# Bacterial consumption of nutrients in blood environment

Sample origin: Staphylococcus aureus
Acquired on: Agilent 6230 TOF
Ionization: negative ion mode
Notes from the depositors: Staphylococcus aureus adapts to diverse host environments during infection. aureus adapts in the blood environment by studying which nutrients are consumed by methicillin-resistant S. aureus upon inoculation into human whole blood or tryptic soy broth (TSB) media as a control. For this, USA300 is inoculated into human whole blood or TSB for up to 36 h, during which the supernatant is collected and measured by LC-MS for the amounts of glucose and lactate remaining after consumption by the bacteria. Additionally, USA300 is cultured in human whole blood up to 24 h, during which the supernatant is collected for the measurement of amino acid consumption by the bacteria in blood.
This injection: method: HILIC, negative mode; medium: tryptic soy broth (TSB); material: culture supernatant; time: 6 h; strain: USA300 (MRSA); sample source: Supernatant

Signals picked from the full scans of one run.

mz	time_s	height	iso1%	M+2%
104.034	385	6.3e3	-	-
213.046	386	1.0e4	-	-
172.022	386	8.0e3	-	-
281.036	386	6.1e3	-	-
132.866	387	5.0e4	-	-
136.862	387	2.1e4	-	-
1021.673	387	7.1e3	-	-
216.933	388	2.8e4	-	-
219.096	389	6.0e3	-	-
130.928	390	7.4e3	-	-
146.923	391	9.9e3	-	-
155.873	391	5.6e3	-	-
301.148	392	1.2e4	-	-
369.137	393	6.3e3	-	-
133.922	394	1.3e4	-	-
137.968	394	7.5e3	-	-
440.249	396	6.2e3	-	-
209.999	398	6.3e3	-	-
916.597	400	1.2e4	43	-
740.491	401	9.9e3	51	-
915.594	403	2.2e4	-	-
573.317	403	9.2e3	-	-
154.974	403	8.5e3	-	-
142.011	403	7.7e3	-	-
876.823	404	6.1e3	-	-
186.037	405	1.4e4	-	-
142.927	405	1.2e4	-	-
273.069	405	9.6e3	-	-
254.025	405	7.4e3	-	-
617.153	405	5.5e3	-	-
118.050	406	1.2e4	-	-
549.165	406	9.0e3	-	-
730.818	406	6.0e3	-	-
341.059	406	5.6e3	-	-
205.081	407	3.1e4	-	-
662.830	407	6.3e3	-	-
199.032	407	5.7e3	-	-
808.833	408	1.1e4	20	-
141.922	408	7.3e3	-	-
413.109	408	6.8e3	-	-
157.011	408	5.6e3	-	-
536.883	409	2.0e4	15	-
672.858	409	1.8e4	-	-
594.842	411	6.7e3	-	-
237.984	412	3.0e4	-	-
604.870	412	1.8e4	18	20
740.846	412	1.3e4	-	-
378.917	412	7.7e3	-	-
563.183	412	7.4e3	35	-
441.053	412	6.9e3	-	-
359.157	412	6.0e3	-	-
526.855	416	6.4e3	-	-
130.954	416	5.6e3	-	-
311.046	417	2.1e4	-	-
373.065	417	2.0e4	-	-
468.895	417	2.0e4	-	-
824.809	417	6.4e3	-	-
301.149	418	2.0e4	-	-
154.976	418	9.0e3	-	-
379.032	418	5.8e3	-	-
243.059	419	4.7e4	10	-
304.034	419	5.7e3	-	-
458.868	419	5.7e3	-	-
617.276	420	7.8e3	43	-
280.093	420	6.2e3	-	-
756.315	420	6.1e3	62	-
379.122	421	3.0e4	20	-
381.084	422	3.9e4	18	9
313.097	422	2.0e4	20	-
226.071	422	6.8e3	-	-
279.070	423	3.5e4	-	-
345.176	423	1.7e4	20	-
677.544	423	8.4e3	-	-
267.092	423	8.1e3	-	-
165.075	423	6.6e3	-	-
652.369	423	6.4e3	42	-
220.071	423	6.1e3	-	-
201.057	423	5.5e3	-	-
305.077	424	3.7e4	19	10
400.908	424	2.5e4	12	-
211.082	424	2.4e4	-	-
688.327	424	1.3e4	74	-
666.345	424	1.3e4	44	-
620.845	425	1.2e4	-	-
349.169	425	1.1e4	-	-
756.819	425	1.0e4	-	-
772.794	425	7.7e3	-	-
337.150	426	2.8e4	19	-
511.255	426	2.6e4	27	-
332.920	426	2.4e4	-	-
405.139	426	2.0e4	-	-
650.387	426	1.8e4	40	-
552.857	426	1.3e4	-	-
718.373	426	8.6e3	50	-
449.236	426	5.8e3	-	-
111.865	426	5.5e3	-	-
352.161	427	4.0e4	21	-
420.149	427	3.1e4	23	-
306.155	427	1.7e4	-	-
484.869	427	1.5e4	-	-
636.819	427	8.7e3	-	-
704.807	427	7.7e3	-	-
788.769	427	6.6e3	-	-
442.169	427	6.6e3	-	-
250.087	427	6.3e3	-	-
348.894	428	2.3e4	-	-
416.882	428	1.7e4	-	-
500.843	428	1.4e4	-	-
349.111	428	1.4e4	24	-
568.831	428	1.2e4	-	-
281.123	428	1.2e4	-	-
442.227	428	1.1e4	-	-
652.793	428	9.2e3	-	-
720.780	428	8.1e3	-	-
148.051	428	7.8e3	-	-
426.233	428	7.0e3	-	-
804.741	428	6.1e3	-	-
389.215	428	5.5e3	-	-
432.856	429	1.7e4	-	-
584.805	429	9.4e3	-	-
736.755	429	8.6e3	-	-
668.766	429	8.3e3	-	-
820.715	429	6.2e3	-	-
516.817	430	1.3e4	-	-
473.001	430	7.0e3	-	-
321.052	431	4.1e4	15	16
532.791	431	1.8e4	-	-
600.778	431	1.2e4	-	-
684.739	431	1.1e4	-	-
752.728	431	7.5e3	-	-
836.690	431	6.8e3	-	-
488.975	431	6.8e3	-	-
618.751	431	6.7e3	-	-
280.907	432	3.2e4	-	-
405.013	432	1.1e4	-	-
852.663	432	7.2e3	-	-
182.043	434	1.4e4	-	-
198.016	435	9.8e3	-	-
114.054	436	1.3e4	-	-
266.003	436	8.9e3	-	-
250.028	436	6.6e3	-	-
770.770	436	5.7e3	-	-
534.876	437	8.8e3	-	-
602.863	437	5.9e3	-	-
282.994	438	1.6e4	-	-
366.954	438	1.1e4	-	-
618.837	438	7.4e3	-	-
634.814	438	5.5e3	-	-
298.967	439	1.5e4	-	-
450.915	439	1.0e4	-	-
382.929	439	1.0e4	-	-
267.019	439	7.1e3	-	-
1037.989	439	5.9e3	-	-
199.032	440	4.7e4	10	-
702.796	440	7.3e3	-	-
686.823	440	5.6e3	-	-
215.006	441	4.2e4	-	-
466.889	441	9.0e3	-	-
201.087	441	7.6e3	-	-
550.850	441	5.7e3	-	-
1021.646	442	6.8e3	-	-
665.213	450	3.6e4	31	11
879.142	450	2.4e4	33	26
963.102	450	1.3e4	40	37
701.192	450	9.3e3	-	-
1031.090	450	9.0e3	44	-
1047.064	450	6.8e3	49	60
779.206	451	1.8e4	32	17
863.167	451	1.7e4	28	22
947.129	451	1.2e4	35	30
785.153	452	6.9e3	40	58
1159.095	453	5.7e3	47	-
345.176	457	1.8e4	21	-
145.060	458	1.5e4	-	-
213.045	458	7.6e3	-	-
196.071	459	1.5e4	-	-
198.945	459	9.3e3	-	-
220.934	459	7.0e3	-	-
366.867	461	7.3e3	-	-
282.906	462	6.5e3	-	-
1038.006	463	6.9e3	-	-
556.962	464	6.1e3	-	-
652.373	465	1.3e4	38	-
770.700	465	5.9e3	-	-
136.989	467	5.6e3	-	-
674.712	467	5.5e3	-	-
364.868	468	2.5e4	-	-
448.830	468	2.0e4	-	-
768.701	468	8.7e3	32	-
534.790	468	6.7e3	-	-
232.092	468	6.3e3	-	-
753.378	469	5.7e3	-	-
420.151	470	7.6e3	36	-
309.131	470	7.2e3	-	-
702.714	470	6.1e3	-	-
450.828	474	7.5e3	-	-
868.637	474	5.6e3	-	-
716.689	474	5.5e3	-	-
700.713	475	1.1e4	-	-
281.124	475	8.4e3	-	-
192.077	476	1.3e4	-	-
791.334	476	6.2e3	62	-
130.957	477	3.0e4	-	-
616.752	477	1.3e4	-	-
734.348	478	2.0e4	40	23
818.311	478	5.7e3	48	34
718.373	479	7.5e3	45	-
1022.581	479	6.7e3	-	-
968.005	480	2.1e4	-	-
380.842	482	2.3e4	-	-
849.375	482	9.7e3	47	25
811.419	482	8.3e3	54	-
606.725	484	6.5e3	-	-
548.765	485	1.1e4	-	-
306.074	485	9.1e3	-	-
90.129	485	6.5e3	-	-
632.726	486	7.9e3	-	-
466.803	486	7.2e3	-	-
1038.004	486	6.1e3	-	-
426.234	487	3.1e4	-	-
510.205	487	9.4e3	-	-
296.881	488	3.3e4	-	-
464.804	488	1.6e4	-	-
784.676	488	8.3e3	-	-
382.841	488	7.9e3	-	-
251.098	488	6.3e3	-	-
246.108	489	6.0e3	-	-
594.172	489	5.5e3	-	-
212.919	490	4.6e4	-	-
526.191	490	1.3e4	-	-
214.918	490	8.4e3	-	-
313.096	490	8.2e3	28	-
427.237	490	8.2e3	-	-
522.763	490	6.8e3	-	-
442.229	491	4.2e4	-	-
1098.561	491	7.9e3	63	-
550.764	491	6.1e3	-	-
690.686	491	5.7e3	-	-
286.853	492	7.6e3	-	-
704.303	493	2.2e4	-	-
298.880	494	8.5e3	-	-
1021.607	494	7.3e3	-	-
443.232	495	1.0e4	23	-
220.932	497	1.0e4	-	-
705.308	497	8.8e3	-	-
301.001	497	8.7e3	-	-
438.801	497	6.7e3	-	-
370.814	498	6.7e3	-	-
216.097	499	1.6e4	-	-
202.891	499	9.4e3	-	-
696.392	499	6.2e3	-	-
454.776	499	6.1e3	-	-
187.107	500	1.0e4	-	-
270.878	502	7.4e3	-	-
118.930	503	2.6e4	-	-
354.840	504	6.7e3	-	-
120.927	507	1.1e4	-	-
412.218	508	2.2e4	-	-
154.973	508	7.0e3	-	-
240.088	509	7.1e3	-	-
136.988	509	6.0e3	-	-
413.220	511	5.9e3	-	-
677.543	513	8.0e3	-	-
1021.629	514	6.7e3	-	-
173.092	515	1.7e4	-	-
428.215	515	7.6e3	-	-
621.199	516	6.7e3	37	-
196.024	520	5.8e3	-	-
258.049	521	1.1e4	-	-
136.981	521	6.2e3	-	-
210.065	522	8.6e3	-	-
649.512	523	3.2e4	44	-
756.296	524	2.3e4	42	-
341.181	524	1.3e4	-	-
1141.764	524	1.1e4	69	33
685.357	524	8.7e3	37	-
131.081	524	6.2e3	-	-
568.309	524	5.6e3	-	-
342.180	524	5.5e3	-	-
252.145	525	2.8e4	-	-
668.344	525	7.3e3	47	-
746.268	525	5.5e3	-	-
672.335	526	2.6e4	42	14
266.932	527	7.8e3	-	-
510.182	528	7.4e3	-	-
480.131	529	4.8e4	-	-
228.097	529	2.4e4	-	-
526.156	529	1.3e4	28	-
740.323	529	1.1e4	46	-
827.268	530	6.2e3	42	-
594.143	530	5.5e3	-	-
481.135	532	9.6e3	-	-
265.093	532	5.8e3	-	-
488.199	533	2.7e4	29	-
90.133	533	6.7e3	-	-
226.071	533	5.9e3	-	-
338.866	533	5.5e3	-	-
232.092	534	2.1e4	-	-
251.097	536	7.6e3	-	-
208.081	536	7.1e3	-	-
182.987	536	5.7e3	-	-
316.052	536	5.5e3	-	-
224.076	537	3.4e4	-	-
326.077	537	9.3e3	-	-
111.870	538	6.7e3	-	-
86.988	538	6.6e3	-	-
333.005	539	1.2e4	-	-
284.130	539	8.0e3	-	-
225.067	539	6.8e3	-	-
394.064	539	6.4e3	-	-
608.339	540	8.2e3	40	-
805.353	541	1.5e4	44	21
331.002	541	1.4e4	-	-
225.071	541	6.2e3	-	-
765.305	541	5.7e3	-	-
792.341	541	5.6e3	51	-
282.036	542	1.5e4	-	-
310.102	542	1.4e4	-	-
333.012	542	1.2e4	-	-
519.241	542	9.9e3	-	-
234.103	542	9.5e3	-	-
136.983	542	9.1e3	-	-
298.010	542	8.8e3	-	-
196.025	542	6.7e3	-	-
220.072	542	5.8e3	-	-
365.996	542	5.8e3	-	-
120.038	543	1.3e4	-	-
243.115	543	1.1e4	-	-
154.038	543	6.7e3	-	-
791.338	544	1.2e4	-	-
186.917	544	9.7e3	-	-
202.082	544	7.0e3	-	-
806.355	544	6.6e3	-	-
318.111	544	6.3e3	-	-
300.074	544	6.2e3	-	-
448.161	544	5.9e3	-	-
253.093	545	1.7e4	18	-
775.344	545	1.7e4	40	22
475.218	545	1.1e4	-	-
355.195	545	1.0e4	-	-
135.028	545	8.2e3	-	-
406.193	546	1.6e4	-	-
278.090	546	1.0e4	-	-
224.999	546	7.4e3	-	-
812.305	546	5.7e3	53	-
796.330	547	1.1e4	45	24
129.969	548	1.3e4	-	-
378.093	548	7.9e3	-	-
1021.614	548	7.3e3	-	-
589.310	548	7.2e3	48	-
374.131	549	2.5e4	-	-
549.181	549	2.2e4	29	-
65.999	549	1.2e4	-	-
276.069	549	9.7e3	-	-
136.862	550	3.3e4	-	-
573.309	550	1.4e4	-	-
963.551	550	1.3e4	61	-
587.133	550	6.5e3	-	-
753.418	550	5.6e3	49	-
391.175	550	5.6e3	-	-
550.182	550	5.6e3	-	-
162.076	551	1.7e4	-	-
389.039	551	1.6e4	-	-
571.161	551	8.3e3	43	-
232.024	552	3.1e4	-	-
248.030	552	8.2e3	-	-
783.352	552	7.8e3	55	-
332.920	552	6.0e3	-	-
230.066	552	5.7e3	-	-
152.047	552	5.6e3	-	-
89.024	553	2.6e4	-	-
532.251	553	1.9e4	43	-
278.031	553	7.2e3	-	-
221.997	553	6.3e3	-	-
398.153	554	3.0e4	23	9
300.013	554	2.9e4	12	-
474.182	554	1.3e4	-	-
417.190	554	9.4e3	-	-
372.137	554	8.7e3	-	-
601.237	554	7.9e3	38	41
136.978	554	7.4e3	-	-
343.119	554	7.3e3	-	-
351.083	554	6.5e3	-	-
357.163	554	5.8e3	-	-
435.198	555	3.4e4	25	-
611.263	555	1.3e4	-	-
200.015	555	1.2e4	-	-
337.124	555	7.1e3	-	-
627.238	555	6.4e3	-	-
396.163	556	2.3e4	25	-
293.063	556	1.0e4	-	-
462.185	556	8.5e3	-	-
299.148	556	6.1e3	-	-
290.119	557	1.1e4	-	-
529.261	557	9.4e3	-	-
288.122	558	2.9e4	-	-
544.211	558	2.7e4	-	-
133.923	558	8.8e3	-	-
574.269	558	8.5e3	-	-
326.096	558	6.5e3	-	-
